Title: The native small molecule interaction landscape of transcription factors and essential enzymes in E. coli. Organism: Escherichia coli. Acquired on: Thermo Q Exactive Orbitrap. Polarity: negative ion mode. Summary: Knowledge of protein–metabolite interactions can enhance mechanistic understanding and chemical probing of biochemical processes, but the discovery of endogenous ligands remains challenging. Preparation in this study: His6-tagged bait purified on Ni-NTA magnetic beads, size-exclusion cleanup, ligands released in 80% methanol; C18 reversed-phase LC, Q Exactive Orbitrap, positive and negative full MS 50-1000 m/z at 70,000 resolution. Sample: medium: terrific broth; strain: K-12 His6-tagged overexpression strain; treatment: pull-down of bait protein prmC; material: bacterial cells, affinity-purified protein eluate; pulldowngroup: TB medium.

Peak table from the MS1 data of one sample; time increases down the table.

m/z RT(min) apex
311.222 6.64 3.8e4
301.038 6.64 3.5e4
116.961 6.64 3.5e4
415.233 6.64 3.1e4
152.985 6.64 2.6e4
463.291 6.64 2.3e4
259.853 6.64 1.9e4
241.180 6.66 4.0e4
358.993 6.66 2.1e4
187.112 6.68 3.7e4
133.066 6.68 3.2e4
279.917 6.70 9.4e4
197.154 6.70 6.5e4
325.238 6.70 4.1e4
133.068 6.70 2.4e4
315.254 6.72 3.5e4
227.985 6.72 2.9e4
228.983 6.72 2.6e4
169.069 6.72 2.4e4
247.118 6.72 2.2e4
399.275 6.74 5.1e4
146.992 6.74 3.3e4
394.975 6.76 4.0e4
191.110 6.76 3.9e4
431.219 6.78 5.2e4
224.027 6.78 3.0e4
168.102 6.80 2.4e4
194.071 6.82 1.0e5
177.040 6.82 1.0e5
383.280 6.82 5.9e4
286.976 6.82 5.4e4
327.254 6.82 5.0e4
453.394 6.82 4.7e4
248.080 6.82 4.3e4
245.154 6.82 4.1e4
315.136 6.82 4.1e4
242.867 6.82 2.8e4
110.023 6.82 2.6e4
418.132 6.85 1.3e5
127.896 6.85 7.7e4
167.850 6.85 4.7e4
380.032 6.85 4.3e4
150.008 6.85 3.9e4
186.040 6.85 3.1e4
284.974 6.85 3.0e4
235.097 6.85 2.7e4
212.092 6.85 2.6e4
317.037 6.85 2.5e4
339.145 6.85 2.4e4
180.066 6.85 2.4e4
555.260 6.87 8.0e4
169.848 6.87 6.7e4
474.966 6.87 5.7e4
293.124 6.87 4.3e4
353.269 6.87 2.5e4
194.988 6.87 2.4e4
475.246 6.89 1.1e5
161.099 6.89 6.5e4
401.327 6.89 2.1e4
130.086 6.91 4.9e4
387.311 6.91 3.2e4
185.111 6.91 3.0e4
173.099 6.91 2.8e4
297.170 6.91 2.4e4
444.972 6.93 1.3e5
244.997 6.93 3.8e4
225.185 6.93 3.7e4
211.060 6.93 2.8e4
277.144 6.95 1.0e5
519.272 6.95 5.8e4
212.165 6.95 5.3e4
385.296 6.97 3.8e4
166.993 6.97 3.2e4
297.098 6.97 2.7e4
145.031 6.97 2.7e4
149.044 6.97 2.5e4
367.285 6.99 5.7e4
277.180 6.99 5.2e4
283.228 6.99 2.4e4
355.285 7.01 1.3e5
281.143 7.01 1.2e5
441.322 7.01 4.4e4
137.096 7.01 2.5e4
205.126 7.03 5.4e4
249.149 7.03 5.0e4
180.066 7.03 2.8e4
123.080 7.03 2.6e4
134.864 7.03 2.6e4
231.050 7.03 2.5e4
425.327 7.05 6.5e4
243.196 7.05 3.3e4
208.934 7.05 3.3e4
227.055 7.05 2.8e4
209.081 7.05 2.6e4
163.075 7.07 1.2e5
212.834 7.07 6.5e4
191.106 7.07 4.2e4
158.045 7.07 4.0e4
232.924 7.07 3.7e4
201.039 7.07 3.6e4
132.922 7.07 3.4e4
153.018 7.07 2.6e4
339.290 7.09 1.4e5
251.132 7.09 7.5e4
196.061 7.09 3.2e4
270.215 7.09 3.1e4
114.055 7.09 3.0e4
361.187 7.09 2.6e4
130.058 7.09 2.4e4
369.301 7.11 7.2e4
262.818 7.11 5.9e4
283.137 7.11 5.7e4
210.076 7.11 5.3e4
239.201 7.11 4.5e4
149.951 7.11 3.9e4
319.140 7.11 3.6e4
341.197 7.11 3.5e4
143.914 7.11 3.1e4
157.032 7.11 3.0e4
229.127 7.11 2.9e4
387.166 7.11 2.9e4
214.071 7.11 2.8e4
110.974 7.11 2.6e4
211.060 7.11 2.4e4
371.316 7.13 6.6e4
298.246 7.13 4.5e4
307.140 7.13 3.8e4
261.098 7.13 3.3e4
389.181 7.13 3.1e4
369.155 7.13 2.8e4
145.031 7.13 2.4e4
544.966 7.15 6.5e4
151.057 7.15 5.9e4
145.013 7.15 3.3e4
150.055 7.15 2.7e4
343.230 7.17 5.1e4
505.256 7.17 4.5e4
156.011 7.17 3.8e4
172.060 7.17 3.7e4
187.115 7.17 3.5e4
175.115 7.19 6.1e4
228.087 7.19 4.3e4
309.153 7.19 4.1e4
357.174 7.19 4.0e4
170.118 7.19 3.4e4
171.019 7.19 2.8e4
365.233 7.22 8.4e4
214.832 7.22 7.4e4
199.115 7.22 4.9e4
219.142 7.22 4.8e4
353.306 7.22 4.4e4
181.086 7.22 3.6e4
385.223 7.22 3.4e4
315.108 7.22 3.1e4
163.039 7.23 4.7e4
300.153 7.23 4.0e4
452.232 7.25 1.4e5
349.130 7.25 1.3e5
466.247 7.25 1.3e5
445.258 7.25 1.2e5
500.199 7.25 9.7e4
363.078 7.25 8.5e4
405.065 7.25 8.1e4
482.188 7.25 7.0e4
259.819 7.25 4.2e4
173.099 7.25 3.5e4
403.233 7.25 3.5e4
227.004 7.25 3.3e4
673.419 7.27 1.2e5
657.211 7.27 1.1e5
245.030 7.27 7.4e4
701.415 7.27 4.7e4
287.150 7.27 3.9e4
256.819 7.27 3.7e4
237.113 7.27 3.4e4
123.080 7.27 2.6e4
260.818 7.29 4.9e4
303.018 7.29 4.2e4
197.154 7.29 3.0e4
217.853 7.31 1.4e5
132.899 7.31 1.2e5
294.830 7.31 1.2e5
175.075 7.31 1.1e5
316.779 7.31 6.4e4
214.858 7.31 6.1e4
607.326 7.31 4.7e4
563.299 7.31 4.3e4
218.851 7.31 3.3e4
397.332 7.33 1.4e5
137.891 7.33 8.5e4
339.181 7.33 4.3e4
230.945 7.33 3.8e4
125.899 7.35 1.4e5
323.169 7.35 9.9e4
196.902 7.35 4.7e4
541.338 7.37 1.5e5
467.373 7.37 5.2e4
154.050 7.37 4.5e4
135.080 7.37 4.4e4
231.050 7.37 3.3e4
241.180 7.37 3.2e4
162.055 7.39 4.4e4
413.217 7.39 3.9e4
407.229 7.39 3.3e4
315.058 7.41 5.8e4
243.018 7.41 4.8e4
191.107 7.41 4.5e4
138.018 7.41 4.5e4
166.993 7.41 4.0e4
373.045 7.41 3.9e4
325.129 7.41 3.1e4
192.910 7.43 5.9e4
385.186 7.43 4.9e4
229.965 7.43 4.6e4
227.055 7.43 4.3e4
241.976 7.43 4.3e4
123.007 7.43 4.3e4
132.922 7.43 4.1e4
355.140 7.43 4.1e4
371.207 7.43 4.0e4
232.924 7.43 3.6e4
158.045 7.43 3.5e4
339.290 7.43 3.4e4
247.118 7.43 3.3e4
155.946 7.43 3.2e4
247.082 7.45 5.2e4
149.955 7.45 5.1e4
189.131 7.45 3.9e4
335.171 7.47 8.3e4
149.096 7.47 6.8e4
193.086 7.47 4.3e4
285.171 7.47 4.1e4
110.023 7.47 3.8e4
401.218 7.47 3.4e4
337.184 7.49 6.5e4
441.262 7.49 5.1e4
183.138 7.49 4.1e4
339.145 7.49 3.4e4
415.197 7.49 3.0e4
223.133 7.51 7.0e4
732.480 7.51 7.0e4
708.454 7.51 6.3e4
181.035 7.51 5.1e4
177.091 7.51 4.2e4
409.166 7.53 1.0e5
136.006 7.53 9.9e4
399.990 7.53 8.2e4
375.024 7.53 6.9e4
468.243 7.53 6.4e4
311.974 7.53 5.7e4
215.128 7.53 4.9e4
146.986 7.53 3.6e4
365.176 7.55 6.4e4
673.357 7.55 6.1e4
387.184 7.55 5.6e4
169.016 7.55 5.0e4
731.477 7.57 1.1e5
499.149 7.57 4.7e4
133.065 7.59 1.5e5
219.102 7.59 7.3e4
297.279 7.59 5.9e4
441.250 7.61 1.4e5
164.060 7.61 6.7e4
451.379 7.61 5.8e4
359.262 7.63 1.4e5
423.260 7.63 4.4e4
297.046 7.65 4.5e4
653.301 7.67 7.8e4
439.125 7.67 6.4e4
273.883 7.67 3.7e4
327.108 7.67 3.1e4
439.379 7.69 1.1e5
470.261 7.69 1.0e5
170.045 7.69 5.1e4
745.492 7.69 4.5e4
207.138 7.69 4.2e4
311.113 7.69 4.1e4
391.251 7.69 4.1e4
265.263 7.69 3.8e4
165.018 7.71 1.1e5
387.166 7.71 4.0e4
158.045 7.71 3.6e4
509.420 7.73 7.5e4
367.231 7.73 4.8e4
459.202 7.75 1.3e5
235.170 7.75 1.0e5
341.124 7.75 4.3e4
125.899 7.77 1.4e5
207.087 7.79 6.7e4
244.119 7.79 6.0e4
453.394 7.79 6.0e4
117.018 7.81 1.4e5
364.270 7.81 1.3e5
417.212 7.81 7.1e4
219.087 7.81 7.0e4
498.255 7.81 6.3e4
179.070 7.81 5.4e4
205.071 7.81 4.9e4
247.173 7.81 4.9e4
138.055 7.81 4.5e4
390.257 7.83 1.4e5
261.189 7.83 7.4e4
349.186 7.83 6.8e4
339.181 7.83 6.8e4
375.166 7.83 5.9e4
361.186 7.83 5.5e4
475.178 7.83 5.2e4
357.246 7.83 4.8e4
413.217 7.83 4.6e4
231.050 7.83 4.3e4
399.238 7.83 4.3e4
194.045 7.83 4.2e4
391.197 7.83 3.9e4
125.899 7.85 1.4e5
435.260 7.85 6.9e4
230.945 7.85 5.3e4
196.061 7.85 4.2e4
407.229 7.85 4.0e4
166.039 7.87 1.1e5
240.058 7.87 7.2e4
247.009 7.87 7.1e4
202.071 7.87 5.5e4
363.202 7.87 4.7e4
295.118 7.87 3.9e4
393.213 7.87 3.9e4
314.077 7.89 1.4e5
297.047 7.89 1.4e5
315.075 7.89 1.1e5
241.056 7.89 5.5e4
201.040 7.89 4.6e4
415.197 7.89 3.9e4
311.295 7.91 6.1e4
401.218 7.91 5.4e4
125.898 7.93 1.2e5
345.246 7.93 7.7e4
200.056 7.93 6.7e4
170.995 7.93 4.1e4
244.997 7.95 8.4e4
230.986 7.95 4.8e4
551.176 7.95 4.7e4
303.236 7.95 4.4e4
110.974 7.95 4.3e4
355.140 7.95 4.1e4
383.171 7.95 3.9e4
211.060 7.97 4.3e4
135.080 7.97 3.9e4
231.123 7.97 3.9e4
173.117 7.97 3.6e4
493.426 7.99 6.8e4
112.039 7.99 4.0e4
241.180 7.99 3.7e4
136.039 7.99 3.4e4
170.118 8.01 4.7e4
193.086 8.01 4.1e4
565.196 8.03 1.3e5
125.899 8.03 9.3e4
389.076 8.03 7.6e4
235.133 8.03 5.1e4
317.037 8.05 7.2e4
264.160 8.05 4.7e4
283.058 8.05 3.7e4
483.299 8.07 1.1e5
481.426 8.07 9.6e4
158.045 8.07 4.8e4
385.223 8.09 4.6e4
232.924 8.11 5.6e4
551.467 8.15 7.4e4
265.033 8.15 5.0e4
525.218 8.15 4.3e4
299.258 8.21 5.0e4
373.045 8.23 1.2e5
341.251 8.23 1.1e5
407.229 8.23 5.2e4
421.281 8.25 1.2e5
289.220 8.25 8.3e4
132.867 8.25 7.9e4
226.072 8.25 5.4e4
274.138 8.25 5.1e4
285.207 8.25 4.5e4
399.202 8.27 6.3e4
211.060 8.27 5.7e4
415.197 8.27 5.0e4
309.170 8.27 4.5e4
443.242 8.29 6.8e4
325.256 8.29 5.6e4
793.568 8.31 8.9e4
275.204 8.31 6.7e4
325.293 8.31 6.1e4
359.207 8.31 6.0e4
445.260 8.31 5.9e4
144.054 8.31 5.1e4
469.316 8.33 1.2e5
172.097 8.35 7.3e4
243.160 8.35 6.8e4
220.178 8.35 6.1e4
389.181 8.35 5.6e4
341.233 8.35 5.4e4
246.106 8.35 5.0e4
397.332 8.37 1.2e5
523.473 8.37 9.5e4
